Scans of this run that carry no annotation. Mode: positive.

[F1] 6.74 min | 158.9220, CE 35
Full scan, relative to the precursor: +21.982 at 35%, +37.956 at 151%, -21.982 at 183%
- +++ [50-100%]: 149.9653 149.9996 72.0447 149.9778 142.0662 85.0455 61.9983

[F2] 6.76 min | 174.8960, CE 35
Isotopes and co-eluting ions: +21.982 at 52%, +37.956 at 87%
- +++ [50-100%]: 100.0762
- ++ [10-50%]: 97.0204 99.9658

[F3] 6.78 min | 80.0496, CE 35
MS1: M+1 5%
- +++ [50-100%]: 80.0500
- + [0-10%]: 53.0390

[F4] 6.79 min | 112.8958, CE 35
- +++ [50-100%]: 53.3873 80.6241 110.8742 90.3723 66.8530

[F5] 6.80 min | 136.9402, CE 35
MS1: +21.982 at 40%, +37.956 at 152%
- +++ [50-100%]: 81.0701 119.0356 133.8361 53.0201 87.1048

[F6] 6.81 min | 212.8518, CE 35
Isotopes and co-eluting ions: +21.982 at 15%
- +++ [50-100%]: 212.8530
- ++ [10-50%]: 76.9185 51.3821 71.3801 56.5121 89.8163 57.9294 148.4620 68.5310 193.4687

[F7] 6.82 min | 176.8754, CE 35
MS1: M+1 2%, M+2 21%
- +++ [50-100%]: 176.8760
- ++ [10-50%]: 50.3361 108.1745 77.0926 70.0654 140.3824

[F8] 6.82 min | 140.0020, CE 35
- +++ [50-100%]: 62.6294 64.5721 120.1467 69.3964 68.3790 102.1589 75.0527

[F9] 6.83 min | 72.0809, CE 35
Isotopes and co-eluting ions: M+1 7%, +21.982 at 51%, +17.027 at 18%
- +++ [50-100%]: 72.0812
- ++ [10-50%]: 66.5314 50.5986

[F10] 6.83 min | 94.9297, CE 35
- +++ [50-100%]: 64.1663 68.2309 50.0684 91.5126 58.2625

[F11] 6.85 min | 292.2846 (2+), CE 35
- +++ [50-100%]: 59.0495 85.1017 71.0860
- ++ [10-50%]: 57.0703 117.0916 135.1022
- + [0-10%]: 275.2593 141.1643 69.0702 83.0859 99.1172 176.8759 173.5331 57.0339

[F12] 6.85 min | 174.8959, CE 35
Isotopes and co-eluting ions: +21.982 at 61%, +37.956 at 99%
- +++ [50-100%]: 100.0762
- ++ [10-50%]: 59.0495 57.0457 87.0347

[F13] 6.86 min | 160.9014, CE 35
- +++ [50-100%]: 78.8313 147.1214 110.4142 140.8606 127.7550 56.2841 70.8376

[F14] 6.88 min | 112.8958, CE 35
- +++ [50-100%]: 73.4963 98.8000 69.6988 79.2105 77.1530 77.5895 61.9915 64.2221

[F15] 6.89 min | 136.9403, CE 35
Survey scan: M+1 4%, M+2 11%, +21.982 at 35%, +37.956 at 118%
- +++ [50-100%]: 81.0703 119.0356 63.9847 87.0164 98.9967 59.0034
- ++ [10-50%]: 107.1165

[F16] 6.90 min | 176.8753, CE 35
- +++ [50-100%]: 176.8762
- ++ [10-50%]: 52.5907 75.5102 76.0918 132.3527 55.8867 163.2899 69.8555 74.2442 81.1509 71.7995 91.4158

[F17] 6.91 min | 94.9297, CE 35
- +++ [50-100%]: 53.9978 94.9299 87.0570

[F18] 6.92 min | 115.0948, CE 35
- +++ [50-100%]: 114.0919 115.0954
- ++ [10-50%]: 114.8935
- + [0-10%]: 114.9589

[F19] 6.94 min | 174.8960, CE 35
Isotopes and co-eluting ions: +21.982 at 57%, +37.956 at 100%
- +++ [50-100%]: 100.0762
- ++ [10-50%]: 71.0956 52.9063

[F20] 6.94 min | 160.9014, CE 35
- +++ [50-100%]: 160.9021 82.0580 60.9729 83.3274
- ++ [10-50%]: 62.5606 90.5278 65.4172

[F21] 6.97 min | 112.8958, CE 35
- +++ [50-100%]: 63.1013 93.0835 95.5308 97.7120 53.2774 73.1162 68.2551 68.4389

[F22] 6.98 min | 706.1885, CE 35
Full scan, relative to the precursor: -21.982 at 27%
- +++ [50-100%]: 176.8757 149.9952 149.9805 150.0455
- ++ [10-50%]: 149.9734 706.1885 197.8067 144.8468 341.0761 507.8688 204.7838 150.0034 231.1862 150.0180

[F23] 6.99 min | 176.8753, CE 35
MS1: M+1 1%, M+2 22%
- +++ [50-100%]: 176.8760
- ++ [10-50%]: 62.0773 153.2010 125.0340 71.0819 50.9574 51.9696 70.9965 107.0903 71.9064

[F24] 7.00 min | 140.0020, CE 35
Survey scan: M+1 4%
- +++ [50-100%]: 69.0339 87.1565 136.5846 53.4993 52.7949 75.4402 98.9185 53.6749 78.8654 54.4613
- ++ [10-50%]: 53.3483

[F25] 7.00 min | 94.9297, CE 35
- +++ [50-100%]: 94.9300 78.8330 72.1445 57.0938 72.5680 68.1614 92.1961

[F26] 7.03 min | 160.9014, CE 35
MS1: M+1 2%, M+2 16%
- +++ [50-100%]: 160.9022
- ++ [10-50%]: 79.6089 80.7069 50.3940 99.0532 67.8459 81.8448 50.4831 62.7038 67.0675 58.2136

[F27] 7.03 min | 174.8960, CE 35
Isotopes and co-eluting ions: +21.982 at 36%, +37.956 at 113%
- +++ [50-100%]: 100.0762
- ++ [10-50%]: 61.9137 120.8579 110.9262

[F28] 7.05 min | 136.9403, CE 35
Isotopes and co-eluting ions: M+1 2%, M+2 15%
- +++ [50-100%]: 95.0858 65.0191

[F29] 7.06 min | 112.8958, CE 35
- +++ [50-100%]: 112.8962
- ++ [10-50%]: 78.1778 51.7294 56.2798 56.7216 75.0926

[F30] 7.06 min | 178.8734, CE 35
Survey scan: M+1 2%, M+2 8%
- +++ [50-100%]: 178.8741
- + [0-10%]: 82.0860 51.9293 79.9481

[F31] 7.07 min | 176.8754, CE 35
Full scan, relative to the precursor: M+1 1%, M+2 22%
- +++ [50-100%]: 176.8761

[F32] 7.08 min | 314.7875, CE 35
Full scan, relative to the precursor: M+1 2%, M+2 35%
- +++ [50-100%]: 176.8761
- + [0-10%]: 178.8736 94.9299

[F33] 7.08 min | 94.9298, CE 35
- +++ [50-100%]: 94.9302
- + [0-10%]: 84.8996 58.0901 65.0344 64.9597

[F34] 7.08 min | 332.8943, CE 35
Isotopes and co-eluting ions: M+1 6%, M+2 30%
- +++ [50-100%]: 136.9410
- + [0-10%]: 234.9182

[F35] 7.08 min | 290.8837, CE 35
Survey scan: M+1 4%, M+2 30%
- +++ [50-100%]: 94.9302

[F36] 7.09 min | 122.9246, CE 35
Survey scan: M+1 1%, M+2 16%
- +++ [50-100%]: 80.0498
- ++ [10-50%]: 71.5899 89.4894 117.5380 62.6063 96.0448 87.8182 71.6460 55.1426

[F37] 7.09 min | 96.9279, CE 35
- +++ [50-100%]: 96.9281
- ++ [10-50%]: 52.9588 52.9515 65.9344

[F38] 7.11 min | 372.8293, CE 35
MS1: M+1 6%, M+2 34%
- +++ [50-100%]: 176.8762

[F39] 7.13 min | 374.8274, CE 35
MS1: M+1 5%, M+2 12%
- +++ [50-100%]: 176.8762
- ++ [10-50%]: 178.8742
- + [0-10%]: 94.9300

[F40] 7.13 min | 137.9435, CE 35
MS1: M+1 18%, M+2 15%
- +++ [50-100%]: 57.4298 53.6389 72.9636 121.1765 60.1430 54.2634 51.6638 53.7978 112.6113

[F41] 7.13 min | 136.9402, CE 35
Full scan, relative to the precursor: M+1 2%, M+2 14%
- +++ [50-100%]: 61.9563 56.9335 72.9952 75.0637

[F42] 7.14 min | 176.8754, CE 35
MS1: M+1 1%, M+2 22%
- +++ [50-100%]: 176.8761

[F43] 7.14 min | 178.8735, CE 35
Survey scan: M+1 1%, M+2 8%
- +++ [50-100%]: 178.8741
- + [0-10%]: 173.5341 80.7947 59.3555 113.5556 93.2354 168.5975 64.9975

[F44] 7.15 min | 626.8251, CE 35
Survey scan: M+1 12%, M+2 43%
- +++ [50-100%]: 136.9408 234.9182
- ++ [10-50%]: 332.8957
- + [0-10%]: 176.8760 178.8741

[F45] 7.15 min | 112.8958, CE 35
- +++ [50-100%]: 112.8963
- ++ [10-50%]: 75.0781 63.8948 51.9485

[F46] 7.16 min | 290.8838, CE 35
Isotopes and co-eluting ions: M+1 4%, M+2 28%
- +++ [50-100%]: 94.9302

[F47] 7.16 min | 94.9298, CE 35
- +++ [50-100%]: 94.9302
- + [0-10%]: 77.2922 54.7013 64.4064

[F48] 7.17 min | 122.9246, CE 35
- +++ [50-100%]: 78.9562 80.0498
- ++ [10-50%]: 118.0689 75.9078 70.9898 120.8906

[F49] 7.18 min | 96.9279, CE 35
- +++ [50-100%]: 96.9283 55.5522 70.0346 93.1655 66.1000 57.1209 81.1332 53.8681 53.2582 71.6365 74.0783

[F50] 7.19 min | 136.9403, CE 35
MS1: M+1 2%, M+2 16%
- +++ [50-100%]: 81.0702 121.9447 52.0765 91.9947

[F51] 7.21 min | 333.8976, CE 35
- +++ [50-100%]: 128.9541
- + [0-10%]: 129.9575 144.9280 250.9500

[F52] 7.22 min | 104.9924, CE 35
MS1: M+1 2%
- +++ [50-100%]: 64.0162 104.9927
- ++ [10-50%]: 62.9821 88.6255 51.5595 78.2826 61.8790 60.7529 101.3797 80.6615

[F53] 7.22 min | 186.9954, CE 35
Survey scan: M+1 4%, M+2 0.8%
- +++ [50-100%]: 104.9929

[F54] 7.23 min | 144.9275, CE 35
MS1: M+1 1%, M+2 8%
- +++ [50-100%]: 62.9821 144.9281
- + [0-10%]: 136.1793 55.0751

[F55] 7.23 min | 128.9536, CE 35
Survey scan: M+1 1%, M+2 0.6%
- +++ [50-100%]: 128.9542 62.9822
- ++ [10-50%]: 61.9743

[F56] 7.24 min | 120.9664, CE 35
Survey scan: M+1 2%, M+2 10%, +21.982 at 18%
- +++ [50-100%]: 62.9822
- ++ [10-50%]: 63.9050 113.1163 102.6269 70.4417 85.1771 61.4705 83.8449 57.1479 88.7042 94.8193 86.8294

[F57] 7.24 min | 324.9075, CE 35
- +++ [50-100%]: 160.9021
- ++ [10-50%]: 144.9282 149.9848 149.9749 126.9343 78.9560 285.9795 59.9261 119.9919

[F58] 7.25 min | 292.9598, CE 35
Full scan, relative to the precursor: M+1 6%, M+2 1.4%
- +++ [50-100%]: 128.9542
- + [0-10%]: 62.9822

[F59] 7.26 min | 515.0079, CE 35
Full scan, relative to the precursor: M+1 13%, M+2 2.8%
- +++ [50-100%]: 268.9998 104.9930 186.9964
- + [0-10%]: 351.0031 128.9542

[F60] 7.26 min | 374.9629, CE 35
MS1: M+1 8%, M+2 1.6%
- +++ [50-100%]: 128.9542
- + [0-10%]: 292.9609

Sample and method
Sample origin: Vibrio cholerae
Instrument: Thermo Fusion Orbitrap
Sample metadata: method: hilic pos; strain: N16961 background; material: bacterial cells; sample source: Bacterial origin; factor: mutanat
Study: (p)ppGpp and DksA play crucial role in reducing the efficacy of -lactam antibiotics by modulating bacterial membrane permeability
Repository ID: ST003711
